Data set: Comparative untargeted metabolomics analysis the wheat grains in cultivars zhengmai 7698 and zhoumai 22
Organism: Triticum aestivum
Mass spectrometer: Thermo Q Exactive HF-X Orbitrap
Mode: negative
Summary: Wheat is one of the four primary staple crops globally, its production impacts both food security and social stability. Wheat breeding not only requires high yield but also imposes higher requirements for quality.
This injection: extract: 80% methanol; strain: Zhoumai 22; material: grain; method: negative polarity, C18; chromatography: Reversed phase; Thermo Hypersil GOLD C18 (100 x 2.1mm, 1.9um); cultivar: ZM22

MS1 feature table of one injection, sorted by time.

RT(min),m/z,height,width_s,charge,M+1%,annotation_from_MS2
0.52,304.9142,4.6e7,2,-,-,
0.52,190.9279,3.4e7,1,1,3,
0.52,132.8668,2.8e7,2,-,-,
0.52,242.9435,2.7e7,3,-,-,
0.52,320.8865,2.1e7,1,-,-,
0.52,112.9845,1.7e7,2,1,3,
0.52,160.9760,1.6e7,2,-,-,
0.52,161.0448,1.2e7,5,1,6,
0.52,146.9377,1.2e7,1,-,-,
0.53,174.9554,1.9e8,3,-,-,
0.53,116.9274,2.3e7,2,-,-,
0.53,178.9771,1.3e7,3,1,3,
0.53,146.9603,1.1e7,2,-,-,
0.54,121.0284,2.0e7,5,-,-,
0.55,132.8669,2.2e7,5,-,-,
0.56,134.8644,2.4e7,5,-,-,
0.61,112.9845,1.4e7,5,-,-,
0.67,112.9845,1.5e7,3,-,-,
0.70,112.9845,1.5e7,2,-,-,
0.71,134.8644,1.3e7,4,-,-,
0.81,112.9845,1.6e7,7,-,-,
0.82,132.8668,1.0e7,3,-,-,
0.85,121.0284,1.9e7,16,1,8,
0.87,112.9845,1.6e7,2,-,-,
0.87,134.8644,1.1e7,2,-,-,
0.87,132.8668,1.0e7,2,-,-,
0.91,112.9845,1.6e7,6,-,-,
0.94,121.0284,1.9e7,9,-,-,
0.96,134.8644,1.0e7,4,-,-,
1.02,112.9845,1.6e7,2,-,-,
1.04,112.9845,1.6e7,1,-,-,
1.05,112.9845,1.5e7,5,-,-,
1.09,160.8413,1.2e7,2,1,3,
1.11,226.9657,1.2e7,8,-,-,
1.14,388.9368,2.8e7,5,1,31,
1.14,262.9301,1.4e7,6,1,26,
1.15,272.9590,2.6e8,5,1,31,
1.15,386.9394,6.3e7,5,-,-,
1.15,387.9406,2.9e7,5,-,-,
1.15,307.9071,2.9e7,5,-,-,
1.15,500.9198,1.6e7,4,-,-,
1.15,306.9092,1.3e7,5,-,-,
1.15,421.8878,1.2e7,4,-,-,
1.15,502.9179,1.1e7,4,1,38,
1.16,158.9777,2.6e8,5,1,12,
1.16,130.9825,3.6e7,7,1,3,
1.16,288.9365,3.3e7,5,1,15,
1.16,402.9167,1.9e7,4,1,35,
1.18,128.9581,1.1e7,2,-,-,
1.19,242.9397,2.6e7,3,1,13,
1.19,440.8818,2.2e7,2,-,-,
1.20,410.8628,3.6e7,3,1,19,
1.20,326.9013,3.0e7,3,1,16,
1.21,112.9844,1.2e7,6,-,-,
1.22,364.8696,1.6e7,3,1,5,
1.22,532.7926,1.4e7,3,1,9,
1.22,616.7542,1.3e7,3,1,9,
1.22,448.8312,1.2e7,3,1,9,
1.22,280.9083,1.1e7,4,-,-,
1.22,784.6774,1.1e7,3,1,21,
1.22,700.7159,1.1e7,3,1,15,
1.23,128.9585,1.4e8,4,1,2,
1.23,380.8438,8.1e7,3,1,6,
1.23,296.8823,8.0e7,3,1,5,
1.23,464.8050,5.4e7,3,1,7,
1.23,548.7667,5.3e7,3,1,8,
1.23,632.7283,4.1e7,3,1,10,
1.23,716.6899,3.3e7,3,1,17,
1.23,800.6513,3.1e7,3,1,23,
1.23,884.6125,2.2e7,3,1,31,
1.23,212.9205,1.7e7,3,1,3,
1.23,968.5732,1.3e7,3,1,32,
1.25,471.0760,2.1e7,2,1,17,
1.25,370.8151,1.7e7,2,-,-,
1.25,286.8537,1.5e7,2,-,-,
1.25,538.7381,1.1e7,2,-,-,
1.25,454.7767,1.1e7,2,-,-,
1.25,341.1091,8.7e7,3,1,13,
1.25,173.1036,4.0e7,5,1,6,C6H14N4O2 [M-H]-
1.25,387.1147,3.4e7,3,1,16,
1.25,131.0815,1.8e7,4,1,5,
1.25,215.0073,1.5e7,2,-,-,
1.25,108.9005,1.2e7,2,-,-,
1.27,154.0613,2.6e7,4,1,6,
1.28,204.9783,2.6e7,4,1,4,
1.28,332.6970,2.2e7,3,-,-,
1.28,334.6943,1.9e7,3,-,-,
1.28,258.7642,1.2e7,3,-,-,
1.28,330.6998,1.1e7,3,-,-,
1.28,131.0452,2.9e8,4,1,5,
1.28,108.9008,4.9e7,3,-,-,
1.28,110.8979,4.5e7,3,-,-,
1.28,113.0345,3.0e7,3,1,5,
1.28,451.0183,2.6e7,4,1,13,
1.28,114.0185,1.8e7,4,-,-,
1.29,132.0291,1.7e8,3,1,5,
1.29,162.8382,5.6e7,2,1,4,
1.29,145.0609,4.0e7,4,1,6,
1.29,170.9013,2.9e7,4,-,-,
1.29,172.8985,1.1e7,4,-,-,
1.31,146.0448,1.4e8,2,1,12,
1.31,197.8073,6.9e7,3,1,2,
1.31,195.8103,5.4e7,3,1,2,
1.31,305.0644,2.5e7,4,1,11,
1.31,168.0422,2.2e7,4,1,6,
1.31,152.9948,1.7e7,2,-,-,
1.31,241.0927,1.0e7,4,-,-,
1.32,292.0723,8.3e7,2,1,9,
1.32,214.0481,3.3e7,4,1,5,C5H13NO6P-
1.32,333.0593,3.1e7,8,-,-,
1.32,128.0342,2.9e7,2,1,6,
1.32,275.0539,2.1e7,4,1,12,
1.33,195.0504,5.5e8,3,1,7,
1.33,242.0796,3.2e8,3,1,8,
1.33,146.0448,2.7e8,2,1,6,
1.33,217.0479,2.0e8,4,1,6,C6H14ClO6-
1.33,215.0323,1.2e8,4,1,6,
1.33,245.0429,8.9e7,4,1,7,
1.33,168.0327,7.0e7,2,1,5,
1.33,187.0372,4.7e7,2,1,6,
1.33,181.0710,4.7e7,3,1,7,C6H14O6 [M-H]-
1.33,354.0724,3.9e7,2,1,9,
1.33,152.9948,2.9e7,2,-,-,
1.33,421.0753,1.0e7,4,-,-,
1.33,165.0395,8.0e8,3,1,6,
1.33,209.0297,1.4e8,3,1,7,Mucic acid; C6H10O8 [M-H]-
1.33,239.0770,1.2e8,3,1,9,
1.33,152.0474,2.3e7,2,-,-,
1.33,237.0613,2.2e7,3,1,9,
1.33,302.1009,1.5e7,4,1,12,
1.33,357.1038,1.5e7,4,1,18,
1.33,193.0347,1.2e7,4,-,-,
1.34,157.0357,5.0e7,3,1,3,
1.34,451.1223,3.3e7,3,1,18,
1.34,135.0288,3.1e7,2,-,-,
1.34,151.0602,2.2e7,8,1,7,
1.34,613.0711,1.2e7,2,-,-,
1.34,634.1888,1.1e7,3,1,20,
1.34,197.0659,1.0e7,9,-,-,
1.35,439.0857,8.5e7,5,1,14,
1.35,223.0455,7.2e7,7,1,8,C7H11O8-
1.35,796.2414,1.4e7,2,-,-,
1.35,377.0855,1.7e9,5,1,14,
1.35,507.1564,3.2e7,3,1,22,
1.35,404.1042,2.8e7,7,1,14,
1.35,115.0024,2.6e7,1,-,-,
1.35,488.1619,1.6e7,2,1,15,
1.36,539.1385,1.4e9,10,1,20,
1.36,566.1572,1.9e7,9,1,22,
1.37,701.1914,1.4e8,11,1,27,
1.37,719.2020,3.1e7,5,1,27,
1.37,661.1760,2.6e7,10,1,34,
1.37,236.0772,2.3e7,9,-,-,C8H14NO7-
1.37,207.0504,1.0e7,12,-,-,
1.38,209.0661,1.0e8,9,1,8,C7H13O7-
1.38,267.0720,7.3e7,11,1,10,
1.38,1043.3073,5.2e7,10,1,39,
1.38,609.1886,2.6e7,10,-,-,
1.38,881.2546,2.4e7,9,1,36,
1.38,377.0632,1.6e7,5,-,-,
1.38,205.0348,1.3e7,10,-,-,
1.38,650.2149,1.1e7,11,1,28,
1.39,863.2435,1.1e7,11,-,-,
1.40,133.0131,9.7e8,24,1,5,
1.40,191.0190,9.0e8,7,1,7,
1.40,115.0024,6.1e7,10,1,6,
1.40,179.0553,5.6e7,11,1,7,
1.40,149.0445,2.1e7,10,-,-,
1.40,129.0181,1.9e7,4,-,-,
1.40,147.0288,1.4e7,9,-,-,
1.40,729.2321,1.0e7,6,1,25,
1.41,341.1087,1.1e9,13,1,14,
1.41,711.2202,7.2e7,10,1,27,
1.41,475.1302,6.4e7,12,1,19,
1.41,111.0075,5.5e7,6,1,8,
1.41,173.0083,2.3e7,7,1,11,
1.41,346.0555,1.5e7,12,-,-,
1.41,891.2838,1.3e7,6,1,38,
1.41,1053.3362,1.2e7,6,1,48,
1.42,503.1618,1.2e9,11,1,20,
1.42,549.1672,7.2e8,11,1,22,
1.42,387.1143,5.8e8,11,1,15,
1.42,1007.3306,2.6e8,10,1,37,
1.42,845.2781,1.9e8,11,1,36,
1.42,683.2252,1.7e8,11,1,26,
1.42,665.2148,1.6e8,11,1,27,
1.42,1169.3831,4.5e7,10,1,55,
1.42,771.2412,3.0e7,10,1,32,
1.42,827.2677,2.2e7,10,-,-,
1.42,603.1779,2.1e7,11,-,-,
1.42,619.1728,1.3e7,12,1,30,
1.42,295.1032,1.2e7,11,1,13,
1.42,671.2048,1.1e7,6,1,32,
1.42,605.1929,1.1e7,11,1,33,
1.43,625.1985,4.5e7,10,1,34,
1.43,632.2044,2.0e7,8,1,22,
1.43,1151.3722,1.0e7,10,1,46,
1.44,989.3201,1.3e7,10,1,43,
1.44,591.1779,1.2e7,10,1,30,
1.44,429.1247,1.2e7,10,-,-,
1.44,133.0178,1.4e7,5,-,-,
1.44,470.1511,1.4e7,8,1,21,
1.44,341.0842,1.3e7,9,-,-,
1.44,341.1281,1.1e7,5,-,-,
1.44,503.1180,1.1e7,10,-,-,
1.44,503.1968,1.0e7,8,-,-,
1.46,763.1894,1.5e7,20,-,-,
1.50,602.1415,2.5e7,17,-,-,
1.53,601.1371,1.1e8,21,-,-,
1.53,637.1834,6.8e7,23,1,25,C22H37O21-
1.58,659.1656,1.6e7,15,-,-,
1.66,625.1986,1.2e7,4,1,28,
1.66,799.2363,1.1e7,21,1,35,
1.70,115.0025,3.8e7,8,-,-,
1.71,134.0164,2.8e7,8,1,2,
1.71,133.0166,1.5e7,3,-,-,
1.73,289.0177,1.8e7,6,1,9,
1.75,121.0283,1.4e7,20,-,-,
1.77,346.0557,2.2e7,8,1,10,C10H13N5O7P-
1.77,134.0167,1.6e7,4,-,-,
1.80,619.1733,1.0e7,8,1,24,
1.83,665.2152,4.9e7,7,1,27,
1.83,711.2206,3.0e7,6,1,28,
1.83,112.9844,1.4e7,8,-,-,
1.87,112.9847,1.3e7,3,-,-,
1.91,115.0025,3.4e7,5,-,-,
1.94,147.0289,1.6e7,6,-,-,
1.94,128.0342,1.2e7,10,-,-,
1.96,117.0182,2.9e7,23,-,-,
1.98,161.0447,1.1e7,14,-,-,
1.99,306.0766,1.3e8,8,1,11,
1.99,328.0585,2.5e7,9,1,11,
1.99,128.0342,1.3e7,3,-,-,
2.00,129.0182,1.0e7,11,-,-,
2.05,112.9845,1.3e7,9,-,-,
2.05,161.0447,1.1e7,18,-,-,
2.08,147.0289,2.2e7,12,1,6,
2.10,128.0342,1.9e7,7,-,-,
2.16,129.0182,1.3e7,6,1,6,
2.19,111.0076,3.4e7,10,1,8,
2.21,191.0190,6.1e8,13,1,7,
2.22,405.0286,2.0e7,8,1,13,
2.29,173.0084,2.4e7,16,1,7,
2.29,129.0182,1.2e7,7,-,-,
2.30,121.0284,1.6e7,13,-,-,
2.32,128.0342,4.4e7,7,-,-,
2.43,117.0182,2.8e7,13,-,-,
2.43,243.0622,1.9e7,12,1,10,
2.43,115.0026,1.7e7,7,-,-,
2.49,112.9846,1.2e7,2,-,-,
2.51,117.0182,3.4e7,5,-,-,
2.51,115.0026,2.3e7,5,-,-,
2.58,115.0026,2.7e7,7,-,-,
2.70,112.9846,1.3e7,8,-,-,
2.73,121.0284,1.6e7,16,-,-,
2.77,142.0500,1.3e7,15,1,6,
2.78,112.9845,1.3e7,3,-,-,
2.79,117.0182,5.3e7,20,1,5,
2.83,121.0284,1.6e7,6,-,-,
2.83,112.9845,1.3e7,3,-,-,
2.89,112.9845,1.3e7,5,-,-,
2.95,112.9845,1.4e7,4,-,-,
3.00,121.0284,1.8e7,12,-,-,
3.03,112.9845,1.4e7,4,-,-,
3.04,121.0284,1.7e7,47,-,-,
3.25,112.9845,1.4e7,11,-,-,
3.29,112.9845,1.3e7,4,-,-,
3.37,112.9845,1.4e7,3,-,-,
3.46,134.0462,1.1e7,4,-,-,
3.49,112.9845,1.4e7,2,-,-,
3.49,134.0462,1.2e7,2,1,6,
3.59,161.0447,1.1e7,18,-,-,
3.62,112.9845,1.4e7,7,-,-,
3.71,112.9845,1.4e7,9,-,-,
3.83,112.9845,1.4e7,3,-,-,
3.86,112.9845,1.4e7,4,-,-,
3.93,121.0284,1.8e7,12,-,-,
3.93,112.9845,1.4e7,2,-,-,
4.01,112.9845,1.5e7,4,-,-,
4.10,121.0284,1.7e7,2,-,-,
4.17,112.9845,1.5e7,10,-,-,
4.19,121.0285,1.7e7,2,-,-,
4.26,121.0284,1.8e7,18,-,-,
4.27,112.9845,1.5e7,6,-,-,
4.39,112.9845,1.6e7,6,-,-,
4.41,112.9845,1.6e7,2,-,-,
4.51,112.9845,1.8e7,8,-,-,
4.59,112.9845,2.0e7,5,-,-,
4.62,266.0895,1.5e7,5,1,10,2'-Deoxyguanosine; C10H13N5O4 [M-H]-
4.65,112.9845,1.9e7,2,-,-,
4.69,595.1885,1.5e7,5,1,27,
4.75,787.2518,1.1e7,6,1,35,
4.77,625.1989,5.8e8,5,1,28,
4.77,671.2045,1.5e8,4,1,30,
4.77,693.1863,7.4e7,5,1,29,
4.77,661.1757,3.9e7,5,1,27,
4.77,331.0670,1.0e7,5,1,16,
4.78,485.1511,1.0e7,5,1,23,
4.80,463.1458,3.2e7,5,1,20,
4.81,655.2096,8.0e7,4,1,30,
4.81,701.2149,1.5e7,4,1,31,
4.81,723.1982,1.1e7,4,1,29,
4.83,309.1117,1.8e7,5,1,13,
4.88,372.0937,3.3e7,5,1,16,
4.88,174.9554,1.9e7,153,-,-,
4.91,241.0829,3.2e7,5,1,11,
4.91,287.0887,2.2e7,5,1,12,
4.92,295.1035,6.7e7,5,1,12,
4.94,112.9845,2.2e7,27,1,3,
4.95,164.0709,1.3e7,5,-,-,C9H11NO2 [M-H]-
4.97,112.9847,2.1e7,4,-,-,
4.97,261.0076,1.4e7,5,1,10,
4.99,309.1195,1.6e7,8,1,12,
5.01,164.0709,2.4e7,5,1,10,
5.01,315.0724,1.1e7,5,1,14,
5.01,232.0590,1.1e7,8,1,11,
5.02,472.1595,1.6e7,5,1,21,
5.06,380.1564,4.7e7,5,1,16,
5.07,218.1031,1.9e8,8,1,10,
5.07,607.1887,2.3e7,6,1,27,
5.07,286.0910,2.2e7,8,1,9,
5.07,131.0339,1.2e7,8,1,6,
5.10,279.1086,2.1e7,8,1,12,C11H19O8-
5.12,425.0764,5.5e7,5,1,17,
5.12,206.0455,2.3e7,7,-,-,
5.12,359.0986,1.7e7,5,1,12,
5.14,341.0913,2.0e7,9,1,13,
5.16,553.1780,1.5e7,5,1,24,
5.17,504.1366,7.8e7,5,1,22,C20H26NO14-
5.17,572.1239,1.1e7,5,1,23,C21H27NNaO16-
5.19,517.1565,1.1e7,6,1,25,
5.20,401.1091,1.1e7,8,1,21,
5.21,387.0935,1.1e7,6,1,18,
5.24,203.0821,4.2e8,4,1,12,
5.24,417.1041,1.2e8,5,1,19,
5.24,429.1545,1.1e8,4,1,24,
5.24,271.0701,9.5e7,6,1,14,C12H12N2NaO4-
5.24,116.0494,4.7e7,5,1,9,
5.24,313.0931,2.7e7,5,1,16,
5.24,225.0643,2.3e7,6,1,13,
5.24,439.0859,2.2e7,5,1,19,
5.24,447.1145,2.0e7,5,1,20,C18H23O13-
5.24,443.1925,1.7e7,5,1,20,
5.24,142.0652,1.7e7,5,1,11,
5.24,367.1034,1.6e7,5,1,14,
5.24,407.1724,1.2e7,4,1,22,C22H23N4O4-
5.24,655.2269,1.2e7,3,1,30,
5.24,497.1424,1.1e7,5,1,33,
5.26,579.1358,2.8e7,5,1,33,
5.26,537.1825,2.4e7,6,1,25,
5.26,519.1723,1.5e7,5,1,28,
5.26,549.2070,1.2e7,4,1,27,
5.27,323.1348,2.6e8,5,1,14,
5.27,391.1240,3.0e7,6,1,15,
5.27,158.0814,2.5e7,5,1,9,
5.27,395.1559,1.3e7,6,1,17,
5.28,489.1616,4.1e7,5,1,25,
5.28,555.1724,1.1e7,5,1,26,
5.29,337.1142,1.4e7,5,1,14,
5.30,145.0496,1.6e7,5,1,7,
5.32,138.0550,1.6e7,5,1,8,
5.32,455.1773,1.3e7,7,-,-,C18H31O13-
5.33,563.1411,5.3e8,6,1,29,
5.33,269.1032,3.0e7,6,1,14,
5.33,631.1286,2.6e7,5,1,29,
5.33,623.1623,2.5e7,7,1,33,
5.34,593.1517,3.8e7,6,1,31,
5.35,413.1091,3.0e7,6,1,21,
5.35,403.0917,2.0e7,5,1,19,
5.35,153.0184,1.7e7,2,-,-,
5.36,373.0811,3.6e7,5,1,13,
5.37,769.1986,3.0e7,5,1,42,
5.37,611.1986,2.6e7,5,1,32,
5.37,382.1146,1.9e7,5,1,20,C17H20NO9-
5.37,589.1778,1.6e7,5,1,32,
5.37,605.1731,1.5e7,5,1,26,
5.38,433.1354,4.0e7,5,1,19,
5.38,581.1880,1.7e7,5,1,28,
5.39,153.0184,6.3e7,4,1,8,
5.39,739.1883,1.7e7,5,1,39,
5.39,168.0420,1.6e7,5,1,9,
5.39,535.1825,5.3e7,5,1,28,
5.40,581.2243,5.5e7,5,1,29,
5.40,425.1669,1.9e7,6,1,21,
5.41,565.1931,4.8e7,5,1,30,
5.41,349.1142,3.4e7,5,1,15,
5.42,323.1349,2.2e8,5,1,15,
5.42,431.1925,6.1e7,6,1,21,
5.42,403.1612,2.7e7,5,1,20,
5.42,165.0186,1.6e7,6,1,10,C8H5O4-
5.42,533.1307,1.6e7,5,1,26,
5.43,305.1066,3.6e7,5,1,14,
5.43,130.9915,1.3e7,16,-,-,
5.44,607.1675,1.1e7,5,1,29,
5.44,691.1889,1.1e7,5,1,36,
5.45,293.1245,2.1e8,6,1,14,
5.45,361.1120,1.7e7,6,1,13,
5.46,415.1614,2.1e8,6,1,21,
5.46,366.1196,7.5e7,5,1,17,
5.46,175.0605,6.5e7,5,1,8,2-Isopropylmalic acid; C7H12O5 [M-H]-
